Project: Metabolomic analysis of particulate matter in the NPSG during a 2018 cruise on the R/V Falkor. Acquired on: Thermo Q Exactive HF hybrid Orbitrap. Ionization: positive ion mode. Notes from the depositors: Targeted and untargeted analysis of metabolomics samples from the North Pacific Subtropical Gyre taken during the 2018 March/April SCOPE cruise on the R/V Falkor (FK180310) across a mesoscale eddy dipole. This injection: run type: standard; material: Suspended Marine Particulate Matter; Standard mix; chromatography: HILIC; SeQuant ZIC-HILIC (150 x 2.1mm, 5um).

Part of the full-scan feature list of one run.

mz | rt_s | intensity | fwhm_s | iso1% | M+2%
244.264 | 340 | 3.4e4 | 5 | - | -
241.004 | 341 | 6.5e4 | 129 | - | -
310.061 | 341 | 5.2e4 | 8 | - | -
390.249 | 341 | 4.4e4 | 24 | - | -
218.103 | 341 | 4.1e4 | 7 | - | -
114.066 | 342 | 6.2e4 | 18 | - | -
175.112 | 342 | 5.0e4 | 79 | - | -
137.082 | 342 | 4.8e4 | 38 | - | -
181.108 | 342 | 4.2e4 | 9 | - | -
177.114 | 342 | 4.2e4 | 19 | - | -
279.159 | 342 | 4.1e4 | 5 | - | -
340.348 | 342 | 4.1e4 | 7 | - | -
221.117 | 342 | 4.0e4 | 10 | - | -
106.065 | 342 | 3.4e4 | 15 | - | -
404.264 | 342 | 3.2e4 | 4 | - | -
413.010 | 343 | 6.0e4 | 15 | - | -
202.108 | 343 | 4.9e4 | 67 | - | -
228.159 | 343 | 3.9e4 | 6 | - | -
434.238 | 343 | 3.8e4 | 5 | - | -
146.106 | 344 | 5.1e4 | 18 | - | -
154.098 | 344 | 5.1e4 | 22 | - | -
224.128 | 344 | 5.0e4 | 14 | - | -
196.133 | 344 | 5.0e4 | 46 | - | -
97.040 | 344 | 4.6e4 | 13 | - | -
105.066 | 344 | 3.9e4 | 10 | - | -
143.107 | 344 | 3.4e4 | 6 | - | -
251.164 | 345 | 4.3e4 | 33 | - | -
173.081 | 345 | 4.1e4 | 8 | - | -
227.018 | 345 | 4.1e4 | 9 | - | -
138.027 | 345 | 3.9e4 | 5 | - | -
95.049 | 347 | 6.9e4 | 13 | - | -
244.118 | 347 | 4.6e4 | 10 | - | -
318.155 | 348 | 4.7e4 | 9 | - | -
236.953 | 348 | 4.3e4 | 9 | - | -
228.131 | 348 | 4.2e4 | 26 | - | -
266.123 | 349 | 7.8e4 | 51 | - | -
191.107 | 349 | 4.6e4 | 23 | - | -
165.063 | 349 | 4.4e4 | 6 | - | -
136.022 | 349 | 4.2e4 | 10 | - | -
155.982 | 349 | 4.0e4 | 15 | - | -
142.123 | 349 | 3.8e4 | 4 | - | -
295.190 | 350 | 3.9e4 | 15 | - | -
95.049 | 352 | 6.4e4 | 10 | - | -
273.170 | 352 | 4.2e4 | 8 | - | -
137.060 | 352 | 3.9e4 | 7 | - | -
177.114 | 352 | 3.3e4 | 5 | - | -
214.144 | 354 | 6.1e4 | 141 | - | -
244.935 | 354 | 5.4e4 | 59 | - | -
85.077 | 354 | 4.7e4 | 19 | - | -
160.097 | 354 | 4.0e4 | 9 | - | -
137.071 | 354 | 3.7e4 | 16 | - | -
219.170 | 355 | 6.8e4 | 16 | - | -
310.186 | 355 | 5.8e4 | 180 | - | -
167.068 | 355 | 4.7e4 | 15 | - | -
325.164 | 355 | 4.0e4 | 15 | - | -
127.112 | 355 | 3.9e4 | 46 | - | -
335.189 | 356 | 4.5e4 | 35 | - | -
172.133 | 356 | 4.2e4 | 15 | - | -
253.105 | 356 | 3.9e4 | 10 | - | -
103.051 | 356 | 3.5e4 | 11 | - | -
105.074 | 356 | 3.4e4 | 5 | - | -
366.212 | 357 | 8.7e4 | 262 | - | -
246.134 | 357 | 7.0e4 | 236 | - | -
378.249 | 357 | 5.6e4 | 47 | - | -
304.212 | 357 | 5.3e4 | 45 | - | -
149.133 | 357 | 4.8e4 | 84 | - | -
207.138 | 357 | 4.7e4 | 24 | - | -
264.181 | 357 | 4.7e4 | 36 | - | -
234.097 | 357 | 4.5e4 | 14 | - | -
167.047 | 357 | 4.3e4 | 19 | - | -
288.144 | 357 | 3.9e4 | 7 | - | -
272.149 | 358 | 5.2e4 | 79 | - | -
113.096 | 358 | 4.9e4 | 45 | - | -
96.056 | 358 | 4.3e4 | 32 | - | -
267.121 | 358 | 4.0e4 | 4 | - | -
77.073 | 358 | 7.1e4 | 19 | - | -
408.259 | 358 | 4.5e4 | 9 | - | -
117.091 | 358 | 4.3e4 | 11 | - | -
137.060 | 358 | 4.1e4 | 15 | - | -
360.238 | 358 | 4.1e4 | 44 | - | -
167.071 | 359 | 9.1e4 | 144 | - | -
70.066 | 359 | 6.4e4 | 33 | - | -
414.989 | 359 | 6.1e4 | 28 | - | -
183.138 | 359 | 5.1e4 | 170 | - | -
183.113 | 359 | 4.3e4 | 44 | - | -
225.123 | 359 | 3.9e4 | 11 | - | -
227.018 | 359 | 3.8e4 | 11 | - | -
173.117 | 359 | 3.6e4 | 6 | - | -
189.113 | 360 | 5.3e4 | 30 | - | -
431.002 | 360 | 5.1e4 | 14 | - | -
200.122 | 360 | 4.7e4 | 12 | - | -
167.143 | 360 | 4.2e4 | 6 | - | -
96.045 | 360 | 4.2e4 | 21 | - | -
226.144 | 360 | 3.9e4 | 9 | - | -
376.196 | 361 | 4.4e4 | 36 | - | -
275.091 | 361 | 4.2e4 | 18 | - | -
325.201 | 362 | 4.7e4 | 8 | - | -
312.910 | 362 | 4.5e4 | 6 | - | -
432.259 | 362 | 4.0e4 | 8 | - | -
317.159 | 362 | 3.9e4 | 8 | - | -
236.953 | 362 | 3.8e4 | 7 | - | -
450.270 | 363 | 4.5e4 | 44 | - | -
140.107 | 363 | 3.2e4 | 5 | - | -
256.263 | 364 | 5.3e4 | 35 | - | -
308.207 | 364 | 4.6e4 | 34 | - | -
73.077 | 365 | 5.7e4 | 78 | - | -
115.557 | 365 | 4.5e4 | 7 | - | -
185.154 | 365 | 4.2e4 | 20 | - | -
173.081 | 365 | 3.5e4 | 14 | - | -
97.040 | 366 | 5.0e4 | 18 | - | -
424.254 | 366 | 4.4e4 | 21 | - | -
181.108 | 366 | 4.0e4 | 13 | - | -
390.212 | 367 | 6.0e4 | 122 | - | -
193.134 | 367 | 5.1e4 | 13 | - | -
243.159 | 367 | 4.2e4 | 13 | - | -
207.124 | 367 | 3.4e4 | 4 | - | -
95.049 | 368 | 6.8e4 | 9 | - | -
218.102 | 368 | 4.1e4 | 7 | - | -
244.191 | 368 | 5.0e4 | 24 | - | -
408.259 | 368 | 4.4e4 | 7 | - | -
295.191 | 368 | 3.7e4 | 19 | - | -
158.027 | 369 | 6.4e4 | 47 | - | -
225.123 | 369 | 4.8e4 | 15 | - | -
149.060 | 369 | 4.4e4 | 6 | - | -
228.131 | 369 | 3.8e4 | 14 | - | -
350.181 | 370 | 6.4e4 | 205 | - | -
167.143 | 371 | 4.8e4 | 7 | - | -
283.115 | 371 | 4.5e4 | 47 | - | -
404.228 | 371 | 4.4e4 | 19 | - | -
390.248 | 371 | 4.2e4 | 25 | - | -
346.186 | 371 | 4.1e4 | 5 | - | -
172.133 | 371 | 3.5e4 | 9 | - | -
438.270 | 372 | 4.8e4 | 12 | - | -
216.086 | 372 | 4.0e4 | 15 | - | -
154.097 | 372 | 4.0e4 | 21 | - | -
396.223 | 372 | 3.9e4 | 17 | - | -
177.113 | 373 | 4.3e4 | 12 | - | -
434.238 | 373 | 4.3e4 | 26 | - | -
142.086 | 373 | 4.1e4 | 7 | - | -
226.144 | 373 | 4.1e4 | 8 | - | -
234.056 | 374 | 4.8e4 | 15 | - | -
189.113 | 374 | 4.2e4 | 5 | - | -
142.123 | 374 | 4.2e4 | 6 | - | -
167.118 | 374 | 4.0e4 | 5 | - | -
244.118 | 374 | 3.8e4 | 9 | - | -
235.090 | 375 | 8.3e4 | 19 | - | -
218.102 | 375 | 5.3e4 | 6 | - | -
360.238 | 375 | 4.7e4 | 21 | - | -
226.022 | 375 | 4.5e4 | 7 | - | -
118.035 | 375 | 4.2e4 | 15 | - | -
304.211 | 375 | 3.7e4 | 5 | - | -
277.151 | 376 | 8.5e4 | 15 | - | -
165.063 | 376 | 5.5e4 | 29 | - | -
160.097 | 376 | 4.9e4 | 23 | - | -
126.091 | 376 | 4.4e4 | 10 | - | -
378.248 | 376 | 3.7e4 | 9 | - | -
388.208 | 377 | 1.0e5 | 25 | - | -
135.067 | 377 | 6.1e4 | 136 | - | -
116.118 | 377 | 5.2e4 | 32 | - | -
153.127 | 377 | 5.1e4 | 115 | - | -
108.081 | 377 | 5.0e4 | 71 | - | -
95.546 | 377 | 4.7e4 | 15 | - | -
84.045 | 377 | 4.5e4 | 5 | - | -
106.065 | 377 | 4.2e4 | 27 | - | -
147.080 | 377 | 4.1e4 | 12 | - | -
272.149 | 378 | 5.4e4 | 13 | - | -
308.207 | 378 | 5.0e4 | 18 | - | -
111.039 | 378 | 4.5e4 | 7 | - | -
134.071 | 378 | 4.3e4 | 9 | - | -
284.295 | 378 | 5.0e4 | 13 | - | -
340.348 | 378 | 4.1e4 | 30 | - | -
300.180 | 378 | 3.8e4 | 12 | - | -
241.019 | 379 | 4.7e4 | 7 | - | -
216.123 | 380 | 5.3e4 | 26 | - | -
227.091 | 380 | 4.6e4 | 6 | - | -
185.154 | 380 | 4.2e4 | 14 | - | -
167.093 | 381 | 7.3e4 | 64 | - | -
192.102 | 381 | 4.1e4 | 6 | - | -
90.055 | 381 | 4.0e4 | 19 | - | -
137.082 | 381 | 3.7e4 | 6 | - | -
143.070 | 382 | 5.2e4 | 153 | - | -
179.093 | 382 | 3.7e4 | 6 | - | -
183.113 | 383 | 4.3e4 | 4 | - | -
193.134 | 384 | 5.0e4 | 9 | - | -
406.207 | 384 | 3.7e4 | 7 | - | -
153.066 | 384 | 3.4e4 | 7 | - | -
376.197 | 386 | 4.8e4 | 9 | - | -
167.143 | 386 | 4.6e4 | 8 | - | -
167.118 | 386 | 3.7e4 | 9 | - | -
220.118 | 388 | 5.9e4 | 56 | - | -
238.988 | 388 | 5.2e4 | 14 | - | -
207.102 | 388 | 4.6e4 | 23 | - | -
357.190 | 388 | 4.5e4 | 25 | - | -
95.048 | 388 | 7.7e4 | 16 | - | -
122.547 | 388 | 6.4e4 | 30 | - | -
129.066 | 388 | 6.2e4 | 68 | - | -
221.117 | 389 | 4.6e4 | 10 | - | -
199.133 | 389 | 4.4e4 | 4 | - | -
187.144 | 390 | 7.3e4 | 325 | - | -
137.060 | 390 | 5.2e4 | 23 | - | -
